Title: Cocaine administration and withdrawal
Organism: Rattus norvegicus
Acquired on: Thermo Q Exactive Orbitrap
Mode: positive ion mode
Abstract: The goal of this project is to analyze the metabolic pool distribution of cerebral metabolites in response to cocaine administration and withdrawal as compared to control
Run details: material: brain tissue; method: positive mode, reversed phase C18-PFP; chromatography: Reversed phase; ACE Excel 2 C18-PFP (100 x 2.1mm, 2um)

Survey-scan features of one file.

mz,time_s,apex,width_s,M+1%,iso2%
146.2,30,1.1e6,4,-,-
154.8,31,1.6e5,3,-,-
138.2,32,2.8e5,4,-,-
246.8,32,1.5e5,3,-,-
136.9,33,8.2e5,3,-,-
166.8,33,7.1e5,4,-,-
139.0,33,5.3e5,4,6,-
164.8,33,5.2e5,3,-,-
178.8,33,3.4e5,3,-,-
123.0,33,9.5e6,4,14,14
150.9,33,5.0e6,4,15,16
105.1,33,1.5e6,3,12,-
218.8,33,1.5e6,4,-,-
103.3,33,7.2e5,4,-,-
219.9,33,4.4e5,3,-,-
133.0,33,4.2e5,4,18,21
89.3,33,2.8e5,3,-,-
166.1,33,2.8e5,3,-,-
119.1,33,2.4e5,3,-,-
234.7,33,2.2e5,3,17,-
232.8,33,1.8e5,4,-,-
121.1,33,1.5e5,4,-,-
304.6,33,1.3e5,3,-,-
220.9,33,4.4e5,4,21,-
147.1,34,3.8e6,2,8,4
107.1,36,4.6e5,3,-,-
185.1,36,2.2e5,3,-,-
358.9,36,1.4e5,2,-,-
426.7,36,1.3e5,3,-,-
326.9,36,1.3e5,2,-,-
168.9,37,6.3e5,3,-,-
191.0,37,4.7e5,3,-,-
207.0,37,3.0e5,3,-,-
274.9,37,2.1e5,2,-,-
342.8,37,1.9e5,3,-,-
510.7,37,1.3e5,2,33,-
290.9,37,1.3e5,2,-,-
194.1,37,3.7e5,3,-,-
213.2,37,3.5e5,1,-,-
197.2,37,1.8e5,1,-,-
178.2,37,1.5e5,3,-,-
175.2,38,6.1e6,2,9,1
156.2,38,1.6e6,4,9,-
128.2,38,2.4e5,1,-,-
266.2,38,1.6e5,2,29,-
329.8,38,1.6e5,1,-,-
222.1,38,1.2e5,2,-,-
104.2,39,1.8e7,2,6,4
224.1,39,2.9e5,1,15,-
133.2,39,2.2e5,2,-,-
151.1,39,1.4e5,3,-,-
90.1,39,2.4e7,2,3,-
184.1,39,2.4e6,2,6,-
178.9,39,4.4e5,1,-,-
215.0,39,3.0e5,1,-,-
134.2,39,1.9e5,2,-,-
147.2,39,1.7e6,2,-,-
216.1,39,4.8e5,2,14,-
162.2,40,5.0e6,2,9,-
120.1,40,2.3e6,2,-,-
277.0,40,5.9e5,2,10,-
269.9,40,3.2e5,2,12,-
276.2,40,2.2e5,3,-,-
294.8,40,1.4e5,2,12,-
258.2,40,4.7e6,2,9,2
132.2,40,2.7e5,2,-,-
307.0,40,2.3e5,2,-,-
291.2,40,1.6e5,2,13,14
299.8,40,1.3e5,3,16,-
148.1,40,1.0e7,2,6,3
198.1,40,7.4e5,3,10,-
334.8,40,4.5e5,3,15,-
327.7,40,3.2e5,2,15,-
333.9,40,2.0e5,1,-,-
208.0,40,1.9e5,2,-,-
121.2,41,4.5e5,2,11,-
252.1,41,3.4e5,3,12,-
166.1,41,1.6e6,2,8,7
170.1,41,5.1e5,3,14,5
169.1,41,4.8e5,3,-,-
349.9,41,1.9e5,2,25,-
248.1,41,1.2e5,2,27,8
357.0,41,1.2e5,3,28,-
285.9,42,1.5e6,2,8,-
118.2,42,5.1e5,2,13,-
205.2,42,2.1e5,3,24,-
465.7,42,1.8e5,2,18,-
188.0,42,1.8e5,3,-,-
278.9,42,8.6e5,2,11,9
285.2,42,2.8e5,2,-,-
180.9,42,1.4e5,4,-,-
153.2,42,1.2e5,6,-,-
222.1,42,2.2e5,5,15,-
191.0,43,1.0e6,2,4,3
440.9,43,9.1e5,2,13,5
146.2,43,7.2e5,2,-,-
99.1,43,4.5e5,2,-,-
310.1,43,2.6e5,2,15,-
127.2,43,2.5e5,2,12,22
282.2,43,2.2e5,2,-,-
538.6,43,1.8e5,2,10,-
131.1,43,1.3e5,2,-,-
111.0,43,1.2e6,10,5,-
104.2,43,1.1e6,2,5,-
782.8,43,5.8e5,2,40,5
684.8,43,5.0e5,2,26,10
173.1,43,2.7e5,3,-,-
360.0,43,2.2e5,4,-,-
514.9,43,2.0e5,2,17,-
325.0,43,1.7e5,3,14,-
782.1,43,1.7e5,2,-,-
93.1,44,9.7e6,9,3,1
185.0,44,8.1e5,4,-,-
110.3,44,7.8e5,14,-,-
157.1,44,5.7e5,2,9,-
203.2,44,5.4e5,2,15,-
116.1,44,3.7e7,2,5,-
207.8,44,5.2e5,2,8,-
457.9,44,2.9e5,2,14,8
230.9,45,9.1e5,2,10,-
352.9,47,2.6e5,2,17,6
606.7,47,1.7e5,2,19,-
272.0,47,5.5e5,2,10,3
508.8,47,4.0e5,2,19,6
198.1,47,2.9e5,3,16,-
124.9,48,4.0e5,14,-,-
758.8,48,2.8e5,2,22,9
175.2,49,1.0e6,3,-,-
522.0,49,5.8e5,3,19,7
504.7,49,3.9e5,3,20,6
486.8,49,3.3e5,3,16,7
602.8,49,3.0e5,5,20,8
168.1,49,1.4e5,3,-,-
176.2,50,6.4e5,3,10,-
255.0,51,2.1e6,2,13,2
150.1,52,1.2e6,2,11,20
228.1,53,3.6e5,2,14,4
102.2,53,1.6e5,11,-,-
129.1,53,1.3e5,2,-,-
135.0,53,1.7e5,3,-,-
666.8,53,7.7e5,2,22,6
683.9,53,3.6e5,2,31,8
278.1,54,8.2e5,3,13,5
160.2,54,3.3e5,2,13,-
219.1,54,1.3e5,2,19,-
136.1,55,2.2e5,2,16,-
174.2,56,4.3e5,2,-,-
209.2,57,1.4e5,3,-,-
118.1,57,4.8e7,2,4,-
784.0,57,8.0e5,2,37,9
209.9,57,3.6e5,3,11,-
234.1,57,3.0e5,3,-,-
234.8,58,1.4e6,2,11,2
146.2,58,8.1e5,2,9,-
244.0,58,3.5e5,2,13,-
130.1,61,7.9e5,2,10,-
217.2,61,2.8e5,2,15,-
113.1,61,5.3e5,2,-,-
845.9,61,3.8e5,4,-,-
104.2,61,3.3e5,3,10,-
189.2,62,2.3e5,2,16,-
245.1,62,1.4e5,2,-,-
324.0,62,1.9e5,2,-,-
828.8,63,8.6e5,4,36,10
828.1,63,1.9e5,2,-,-
847.0,63,1.5e5,4,-,-
256.2,63,1.5e5,2,14,11
998.0,64,2.0e5,2,46,10
204.2,64,1.5e5,2,-,-
170.1,64,7.6e6,2,8,1
91.2,65,2.0e5,3,-,-
169.1,65,1.6e6,2,-,-
130.2,65,3.2e5,2,-,-
185.0,65,2.2e5,2,-,-
504.0,65,2.1e5,2,-,-
336.8,65,5.4e5,2,13,-
672.3,65,3.6e5,1,28,9
176.1,65,1.4e5,1,-,-
124.1,66,1.3e6,2,-,-
488.5,66,1.8e5,2,28,9
153.1,67,2.2e7,2,6,4
304.7,67,2.1e5,1,17,-
150.1,67,8.5e6,2,7,-
198.1,67,6.6e5,2,12,-
102.2,67,2.2e5,20,-,-
300.9,67,1.5e5,2,-,-
990.9,68,3.8e5,3,50,-
297.7,68,2.3e5,1,24,28
300.6,68,2.2e5,3,-,-
316.8,68,1.9e5,2,19,-
280.1,68,4.7e6,2,12,4
149.0,68,1.9e6,2,-,-
166.0,68,8.1e5,4,9,-
247.2,68,4.1e5,2,11,5
131.2,68,1.6e5,3,-,-
180.9,68,1.5e5,1,-,-
137.1,68,1.6e6,2,8,-
123.1,68,2.8e5,2,-,-
230.2,68,2.1e5,2,18,-
114.2,69,6.9e5,2,10,-
282.2,73,1.3e5,2,-,-
739.0,74,4.1e5,3,-,-
316.2,74,3.7e5,2,21,-
747.8,74,2.7e5,3,14,5
657.8,74,1.5e5,4,-,-
346.2,74,1.3e5,2,13,-
747.4,75,1.6e5,4,-,-
739.7,75,1.3e5,3,44,-
896.3,75,1.4e5,2,-,-
828.5,75,1.4e5,2,-,-
202.2,76,2.8e5,2,15,-
819.9,76,2.6e5,3,58,4
305.0,76,1.5e5,2,14,-
972.1,76,1.3e5,3,-,-
976.9,76,1.3e5,2,65,-
153.1,76,1.5e6,2,8,-
900.9,76,1.8e5,4,-,-
901.6,76,1.5e5,4,18,-
259.1,77,5.4e5,2,11,-
124.2,77,4.5e5,3,-,-
312.1,77,4.2e5,3,15,9
107.1,77,2.9e5,3,-,-
139.0,77,2.8e5,3,9,-
391.0,77,1.5e5,2,23,9
330.7,77,2.4e5,2,-,-
221.1,77,1.7e5,2,-,-
332.0,77,1.4e5,3,17,-
225.1,77,5.6e6,2,12,2
241.1,77,3.9e5,4,14,-
353.6,77,3.3e5,2,12,6
223.1,77,2.9e5,2,-,-
162.1,77,2.8e5,2,-,-
348.1,77,1.5e5,2,-,-
130.1,78,6.6e5,2,-,-
147.0,78,1.6e5,3,-,-
288.8,78,2.3e5,2,-,-
233.2,79,3.1e5,2,14,9
374.1,79,1.4e5,2,-,-
186.1,79,5.9e6,2,9,1
429.8,79,9.2e5,2,15,5
673.7,79,2.6e5,2,-,-
488.7,80,4.2e5,2,15,5
672.8,80,2.4e5,2,-,-
425.7,80,2.0e5,1,18,9
375.0,80,1.8e5,2,-,-
182.1,80,1.3e6,2,12,3
190.1,80,1.9e5,2,-,-
245.1,81,1.3e6,2,12,3
326.1,81,2.2e5,2,17,7
118.2,81,5.8e5,3,-,-
196.1,82,7.2e5,2,11,-
255.5,82,1.6e5,1,-,-
174.2,82,1.5e5,2,-,-
119.1,82,4.5e5,2,8,-
136.1,82,1.8e5,2,-,-
150.9,82,1.5e5,2,-,-
238.1,83,9.5e5,2,14,-
181.2,83,2.1e5,4,-,-
364.8,83,1.3e5,2,-,-
386.0,83,1.7e5,2,-,-
164.2,84,2.6e5,2,16,-
260.2,84,2.4e5,2,21,-
145.2,84,1.8e5,8,-,-
175.1,85,1.3e5,2,-,-
135.1,85,2.0e5,2,-,-
152.1,85,1.6e5,2,-,-
312.7,86,1.6e5,2,-,-
468.4,86,1.7e5,2,31,-
268.1,86,1.6e5,2,-,-
262.1,86,5.0e5,2,-,-
132.1,87,5.1e7,2,5,-
262.9,87,2.1e6,2,13,-
538.0,87,3.6e5,2,28,-
252.1,87,3.4e5,2,18,-
86.3,87,2.0e5,2,-,-
276.1,87,1.8e5,2,15,-
284.0,88,9.6e5,2,14,2
268.9,89,1.6e6,2,13,2
551.7,89,3.9e5,1,34,6
135.1,89,2.1e7,2,7,1
402.7,89,1.3e6,2,20,-
536.8,89,1.3e6,2,24,-
536.2,89,1.7e5,2,-,-
399.7,90,1.5e6,2,15,16
398.9,90,1.5e5,2,-,-
132.2,90,4.0e7,3,6,-
265.9,90,1.1e6,2,15,-
262.8,90,1.6e6,2,14,-
265.3,90,3.5e5,2,-,-
86.2,90,1.4e5,3,-,-
262.1,91,1.8e5,3,-,-
255.5,92,1.4e5,2,-,-
159.1,93,4.3e5,2,12,-
126.2,94,2.7e5,2,16,-
212.0,95,1.7e5,2,22,-
294.1,95,4.5e6,3,14,3
180.2,95,5.9e5,2,-,-
288.1,96,2.2e5,2,16,-
371.1,97,5.8e5,2,17,4
285.0,97,2.3e5,2,14,-
162.1,98,1.3e5,2,-,-
183.1,99,1.9e5,2,-,-
198.1,100,2.7e5,2,17,-
285.0,100,1.9e5,2,-,-
179.1,100,1.4e5,2,-,-
133.1,102,1.3e5,2,-,-
209.1,103,1.1e7,2,11,1
416.8,103,3.3e5,2,17,5
298.0,103,1.5e5,2,23,-
290.1,107,1.3e5,2,17,-
239.1,109,1.6e5,2,15,13
413.9,109,1.3e5,2,32,-
174.2,110,1.9e7,2,9,1
347.0,110,5.0e5,2,18,3
360.1,110,2.2e5,2,14,-
173.2,110,9.7e5,2,-,-
338.9,111,4.8e5,2,20,-
247.2,111,2.2e5,2,16,-
151.3,111,1.6e5,2,-,-
120.2,111,1.6e5,2,15,-
166.1,112,4.0e7,2,9,1
330.8,112,2.1e6,2,15,3
330.2,112,2.6e5,3,-,-
225.2,112,1.3e5,2,-,-
198.1,112,3.6e6,2,11,2
362.7,112,2.5e5,2,21,9
328.1,114,2.3e6,3,18,-
360.2,114,2.1e5,2,23,-
455.6,114,1.3e5,2,-,-
520.0,117,3.4e5,3,26,9
343.1,117,1.3e5,2,13,8
196.1,117,2.8e5,2,15,-
269.1,117,2.3e5,2,15,13
133.1,118,1.2e5,2,-,-
438.9,120,2.1e5,3,25,-
451.7,120,1.7e5,2,-,-
460.9,120,1.3e5,2,23,20
220.1,120,4.0e6,2,10,2
438.7,120,3.1e5,3,17,-
451.5,120,1.3e5,3,-,-
384.1,121,8.0e5,2,18,-
374.9,122,1.0e6,2,16,3
714.2,122,1.4e5,3,-,-
358.0,122,1.9e6,2,18,4
714.9,122,5.0e5,2,38,9
357.4,122,2.0e5,2,-,-
374.2,122,1.6e5,3,-,-
316.3,122,1.3e5,2,22,-
189.1,123,1.4e5,2,20,-
418.1,124,2.4e5,2,42,-
186.1,124,1.6e5,18,-,-
438.9,125,3.1e5,2,-,-
238.2,125,1.5e5,2,-,-
469.4,126,8.9e5,2,-,-
625.4,126,5.3e5,2,-,-
375.8,126,1.9e5,2,-,-
403.2,127,1.2e5,2,27,-
357.9,127,3.1e5,2,12,-
162.1,127,2.6e5,2,-,-
96.1,128,3.3e5,7,-,-
316.1,128,2.2e5,2,22,-
367.1,130,7.6e5,2,19,4
210.2,130,1.3e7,2,13,2
419.0,130,4.6e5,2,24,7
209.3,131,1.6e6,2,-,-
404.9,131,1.9e5,2,26,-
413.9,131,6.0e5,1,22,4
196.1,131,5.4e5,2,13,-
399.9,131,4.0e5,2,23,-
205.1,132,3.1e7,2,12,1
408.8,132,2.0e6,2,23,4
188.2,132,2.3e5,2,11,-
816.7,132,1.2e5,2,-,-
471.8,132,1.9e5,2,16,-
288.2,132,1.8e5,2,17,-
256.0,133,3.4e5,2,15,4
464.9,135,4.1e5,2,6,6
696.6,135,1.5e5,2,16,6
316.3,136,1.6e5,2,17,-
612.3,137,2.2e5,3,16,-
367.9,137,1.7e5,3,-,-
459.6,137,3.4e5,3,-,-
96.0,139,3.4e5,5,-,-
130.2,140,2.1e6,2,9,-
225.9,140,1.4e5,2,-,-
146.1,142,2.1e5,2,-,-
375.1,145,1.2e5,2,18,8
114.2,146,3.6e5,3,13,-
300.1,146,3.5e5,3,18,-
261.2,147,1.3e5,2,-,-
596.3,147,2.7e5,2,-,-
440.3,148,2.3e5,2,-,-
195.9,148,1.7e5,18,-,-
436.0,148,1.6e5,2,-,-
571.3,148,1.3e5,3,11,-
703.6,149,2.7e5,2,25,9
469.7,149,6.6e5,2,-,-
227.2,149,3.6e5,18,18,-
197.1,150,6.3e5,2,-,-
198.1,150,2.1e5,2,-,-
